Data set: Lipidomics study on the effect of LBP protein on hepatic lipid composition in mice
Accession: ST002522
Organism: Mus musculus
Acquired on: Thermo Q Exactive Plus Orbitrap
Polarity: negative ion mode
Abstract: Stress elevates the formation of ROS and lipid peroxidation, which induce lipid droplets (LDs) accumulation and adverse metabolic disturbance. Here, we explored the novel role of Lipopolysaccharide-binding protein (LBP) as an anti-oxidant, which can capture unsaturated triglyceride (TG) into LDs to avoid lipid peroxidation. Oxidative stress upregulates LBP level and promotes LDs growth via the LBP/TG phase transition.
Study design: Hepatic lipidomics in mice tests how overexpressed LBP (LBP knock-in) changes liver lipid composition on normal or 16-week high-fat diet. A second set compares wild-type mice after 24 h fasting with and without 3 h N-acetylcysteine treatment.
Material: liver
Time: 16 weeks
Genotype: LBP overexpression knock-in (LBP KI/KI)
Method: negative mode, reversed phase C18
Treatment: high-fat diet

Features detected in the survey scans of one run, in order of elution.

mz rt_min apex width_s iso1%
1068.503 10.30 1.8e5 8 -
980.532 10.30 1.7e5 7 -
232.930 10.30 7.9e4 10 -
775.545 10.32 2.7e5 8 57
1472.873 10.32 2.5e5 6 98
1126.533 10.32 2.1e5 7 -
1009.538 10.32 8.9e4 10 -
204.955 10.32 8.7e4 17 -
996.516 10.32 8.3e4 7 -
378.916 10.34 3.1e5 7 -
310.929 10.34 2.6e5 7 -
306.935 10.34 1.6e5 17 -
462.875 10.34 1.4e5 5 -
362.938 10.34 1.1e5 5 -
226.964 10.34 1.0e5 14 -
878.508 10.34 9.4e4 5 -
266.149 10.34 8.3e4 8 -
650.494 10.37 2.7e5 5 -
326.901 10.37 2.5e5 7 -
626.533 10.37 2.0e5 7 -
367.904 10.37 1.7e5 7 -
333.133 10.37 1.2e5 5 -
299.917 10.37 1.1e5 14 -
320.884 10.37 1.1e5 14 -
304.912 10.37 1.1e5 14 -
902.509 10.37 8.6e4 5 -
1164.502 10.39 1.4e5 10 -
1050.522 10.39 1.1e5 12 82
1025.522 10.39 8.4e4 11 -
269.174 10.39 6.0e4 7 -
239.127 10.39 5.2e4 10 -
1108.488 10.39 4.1e4 5 -
956.532 10.41 3.2e5 10 47
1017.522 10.41 1.6e5 8 -
858.609 10.41 1.6e5 8 -
1112.492 10.41 1.5e5 8 60
361.161 10.41 9.9e4 14 -
294.177 10.41 8.5e4 29 -
944.567 10.43 3.0e5 7 52
1044.503 10.43 2.7e5 10 62
207.904 10.43 1.8e5 7 -
457.314 10.43 1.7e5 43 -
224.644 10.43 1.1e5 7 -
241.106 10.43 9.6e4 52 -
215.986 10.43 8.2e4 10 -
293.210 10.43 7.0e4 11 -
513.340 10.43 6.9e4 11 -
203.091 10.43 6.3e4 8 -
299.958 10.43 5.9e4 15 -
303.143 10.43 5.6e4 10 -
912.495 10.46 2.5e5 8 48
1752.149 10.46 2.3e5 7 89
471.329 10.46 2.0e5 44 -
982.536 10.46 1.9e5 10 71
215.020 10.46 1.7e5 22 -
950.536 10.46 1.6e5 7 -
227.127 10.46 1.6e5 106 -
980.481 10.46 1.4e5 11 -
1012.555 10.46 1.3e5 8 74
267.195 10.46 9.8e4 35 -
225.958 10.46 7.5e4 14 -
239.091 10.46 6.7e4 15 -
1080.544 10.46 6.7e4 7 -
253.142 10.46 5.9e4 11 -
522.191 10.46 5.1e4 11 -
1096.516 10.48 2.4e5 10 62
874.612 10.48 1.2e5 7 -
486.348 10.48 1.0e5 26 -
203.058 10.48 9.9e4 14 -
1092.507 10.48 9.1e4 8 -
1180.478 10.48 8.1e4 7 -
271.005 10.48 7.9e4 11 -
271.117 10.48 7.6e4 11 -
253.106 10.48 5.0e4 10 -
257.210 10.48 3.9e4 10 -
201.075 10.50 1.3e5 68 -
297.205 10.50 6.2e4 10 -
972.508 10.52 2.0e5 14 -
314.240 10.52 8.5e4 37 -
219.085 10.52 5.9e4 14 -
886.483 10.55 2.8e5 10 -
1692.029 10.55 1.5e5 7 -
911.465 10.55 1.4e5 9 -
243.158 10.55 1.2e5 28 -
202.013 10.55 1.2e5 29 -
269.174 10.55 7.4e4 9 -
214.951 10.55 6.9e4 80 -
880.517 10.57 2.8e5 10 79
894.443 10.57 2.1e5 6 -
208.630 10.57 1.5e5 10 -
233.101 10.57 1.5e5 69 -
283.262 10.57 1.2e5 20 -
227.091 10.57 1.2e5 61 -
211.132 10.57 1.2e5 41 -
312.224 10.57 1.1e5 22 -
211.096 10.57 9.4e4 22 -
329.231 10.57 8.4e4 18 -
221.153 10.57 7.2e4 29 -
860.538 10.60 2.2e5 9 72
948.502 10.60 2.1e5 10 65
928.513 10.60 1.6e5 7 -
390.867 10.60 1.4e5 10 -
505.329 10.60 1.4e5 36 -
390.904 10.60 1.2e5 20 -
232.930 10.60 9.8e4 21 -
976.452 10.60 9.7e4 10 -
472.333 10.60 7.9e4 29 -
892.480 10.62 3.0e5 11 48
1032.466 10.62 2.5e5 11 63
916.426 10.62 2.3e5 9 -
887.487 10.62 1.9e5 10 -
868.603 10.62 1.9e5 10 -
1048.439 10.62 1.8e5 9 -
918.483 10.62 1.6e5 10 -
960.469 10.62 1.6e5 10 -
344.133 10.62 1.3e5 14 -
247.808 10.62 1.2e5 9 -
1025.449 10.62 8.5e4 9 -
243.195 10.62 7.3e4 40 -
275.112 10.62 5.5e4 18 -
211.881 10.64 1.4e5 11 -
762.563 10.64 1.0e5 11 -
452.920 10.67 2.6e5 4 -
306.935 10.67 1.2e5 130 -
288.934 10.67 9.8e4 4 -
872.561 10.67 8.1e4 10 -
306.917 10.67 7.4e4 6 -
233.928 10.67 4.5e4 8 -
1016.577 10.69 2.6e5 5 -
284.193 10.69 3.9e4 14 -
1128.550 10.71 2.9e5 7 51
1054.547 10.71 2.6e5 7 -
982.549 10.71 2.2e5 7 54
908.563 10.71 2.2e5 7 -
873.595 10.71 2.0e5 6 34
940.563 10.71 1.5e5 7 85
1122.534 10.71 1.5e5 7 49
377.270 10.71 1.5e5 10 -
1138.507 10.71 1.4e5 7 -
1008.551 10.71 1.2e5 8 69
976.553 10.71 1.1e5 6 -
1050.535 10.71 1.0e5 5 -
1190.520 10.71 9.9e4 5 -
699.474 10.71 9.5e4 33 56
214.143 10.71 6.7e4 14 -
990.564 10.71 6.1e4 17 -
262.136 10.71 5.4e4 39 -
460.327 10.71 5.0e4 8 -
467.239 10.71 4.6e4 14 -
223.976 10.71 3.9e4 29 -
214.151 10.74 2.9e5 7 -
1002.532 10.74 2.8e5 7 61
789.610 10.74 2.2e5 8 -
1070.521 10.74 2.0e5 8 -
214.401 10.74 1.5e5 7 -
938.510 10.74 1.4e5 6 -
214.157 10.74 1.2e5 6 -
796.582 10.74 1.2e5 6 -
493.239 10.74 1.2e5 12 -
361.161 10.74 1.0e5 11 -
486.349 10.74 9.0e4 11 -
802.555 10.74 7.8e4 33 -
257.101 10.74 7.5e4 19 -
1072.527 10.74 7.4e4 6 -
788.577 10.74 6.8e4 6 -
208.063 10.74 5.7e4 26 -
231.148 10.74 4.8e4 6 -
230.047 10.74 4.1e4 11 -
886.573 10.76 1.6e5 6 -
563.501 10.76 1.0e5 11 -
341.107 10.76 9.7e4 11 -
527.356 10.76 6.6e4 22 -
299.000 10.76 5.8e4 18 -
273.133 10.76 5.3e4 8 -
223.096 10.76 4.7e4 35 -
229.935 10.76 4.0e4 10 -
842.527 10.78 3.0e5 7 51
888.465 10.78 2.8e5 7 46
956.453 10.78 2.0e5 7 -
1590.838 10.78 1.6e5 7 74
827.511 10.78 1.6e5 6 -
862.484 10.78 1.5e5 7 -
924.504 10.78 1.5e5 7 -
301.546 10.78 1.5e5 14 -
1008.466 10.78 1.3e5 7 -
894.484 10.78 9.6e4 14 88
581.523 10.78 9.3e4 8 -
1076.455 10.78 8.9e4 6 -
663.430 10.78 8.7e4 8 -
214.992 10.78 5.9e4 18 -
1004.457 10.78 5.0e4 6 -
202.938 10.78 5.0e4 7 -
281.210 10.78 4.9e4 43 -
403.261 10.78 4.6e4 36 -
770.556 10.78 4.5e4 7 -
271.005 10.78 4.2e4 26 -
303.143 10.78 4.0e4 24 -
940.479 10.81 2.5e5 7 54
818.527 10.81 2.3e5 7 43
1014.483 10.81 2.2e5 7 50
